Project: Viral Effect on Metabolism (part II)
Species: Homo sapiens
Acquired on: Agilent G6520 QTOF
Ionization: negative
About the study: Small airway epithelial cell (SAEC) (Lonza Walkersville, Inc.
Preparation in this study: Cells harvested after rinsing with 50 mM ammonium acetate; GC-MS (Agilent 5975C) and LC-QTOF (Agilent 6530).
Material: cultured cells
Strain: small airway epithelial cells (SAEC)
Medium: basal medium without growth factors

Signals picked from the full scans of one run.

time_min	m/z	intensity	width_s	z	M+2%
26.92	364.238	2.4e3	46	-	-
26.92	497.288	2.2e3	9	-	-
26.92	565.322	2.0e3	44	-	-
26.93	449.290	4.7e3	47	-	-
26.93	435.286	4.6e3	47	-	-
26.93	494.968	2.6e3	9	-	-
26.93	544.966	2.5e3	9	-	-
26.93	594.962	2.4e3	11	-	-
26.93	480.968	2.3e3	9	-	-
26.93	275.106	1.8e3	106	-	-
26.95	196.995	2.4e3	58	-	-
26.97	644.958	2.5e3	13	-	-
26.97	365.230	2.4e3	41	-	-
26.97	202.054	2.3e3	70	-	-
26.98	281.249	7.7e3	11	1	-
26.98	253.021	6.4e3	86	-	-
27.00	955.971	6.2e3	4	-	-
27.00	227.202	5.4e3	11	1	-
27.00	983.997	5.4e3	4	-	-
27.00	957.971	2.1e3	5	-	-
27.00	337.235	1.9e3	37	-	-
27.02	265.148	1.8e4	10	1	8
27.02	344.996	1.9e3	10	-	-
27.03	297.155	2.4e3	10	-	-
27.05	248.973	7.7e4	26	1	-
27.07	247.049	4.2e3	14	-	-
27.22	583.348	1.8e3	15	-	-
27.32	253.068	1.9e3	10	-	-
27.32	210.920	1.8e3	21	-	-
27.38	274.054	1.9e3	293	-	-
27.43	463.293	1.8e3	9	-	-
27.48	327.015	1.8e3	173	-	-
27.55	432.265	2.0e3	53	-	-
27.57	249.024	4.2e3	7	-	-
27.67	249.029	4.1e3	5	-	-
27.85	210.926	1.9e3	23	-	-
27.93	194.906	2.0e3	46	-	-
28.07	194.906	1.9e3	100	-	-
28.08	194.936	1.8e3	19	-	-
28.22	432.263	1.9e3	170	-	-
28.23	233.924	2.2e3	88	-	-
28.28	210.926	1.9e3	11	-	-
28.35	310.901	1.8e3	111	-	-
28.38	241.217	1.9e3	96	-	-
28.58	275.106	1.8e3	37	-	-
28.77	249.026	5.0e3	74	-	-
28.78	230.987	2.6e3	9	-	-
28.80	180.992	1.8e3	39	-	-
28.82	191.020	2.0e3	81	-	-
28.82	210.927	1.9e3	38	-	-
29.17	275.105	1.8e3	31	-	-
29.20	210.928	2.1e3	87	-	-
29.42	230.990	2.7e3	145	-	-
29.52	180.992	1.9e3	38	-	-
29.62	263.042	2.2e3	45	-	-
29.67	209.069	3.1e3	319	-	-
29.78	275.106	1.9e3	74	-	-
30.77	263.042	1.8e3	35	-	-
31.10	249.025	5.9e3	355	-	-
31.10	253.217	2.7e3	117	-	-
31.13	230.992	2.3e3	19	-	-
31.33	210.928	1.9e3	22	-	-
31.43	230.988	2.3e3	12	-	-
31.58	258.921	1.9e3	95	-	-
31.67	263.040	2.1e3	46	-	-
31.85	263.044	1.8e3	11	-	-
31.92	230.990	2.5e3	51	-	-
32.15	253.216	1.8e3	52	-	-
32.45	263.042	2.1e3	33	-	-
32.95	263.040	2.2e3	7	-	-
33.00	271.083	1.9e3	349	-	-
33.57	263.040	2.0e3	37	-	-
33.70	230.989	2.7e3	65	-	-
33.83	253.072	2.1e3	142	-	-
34.03	263.042	1.9e3	20	-	-
34.13	263.039	2.1e3	11	-	-
34.23	983.996	1.2e4	4	1	-
34.23	956.975	2.4e3	4	-	-
34.23	337.235	2.0e3	129	-	-
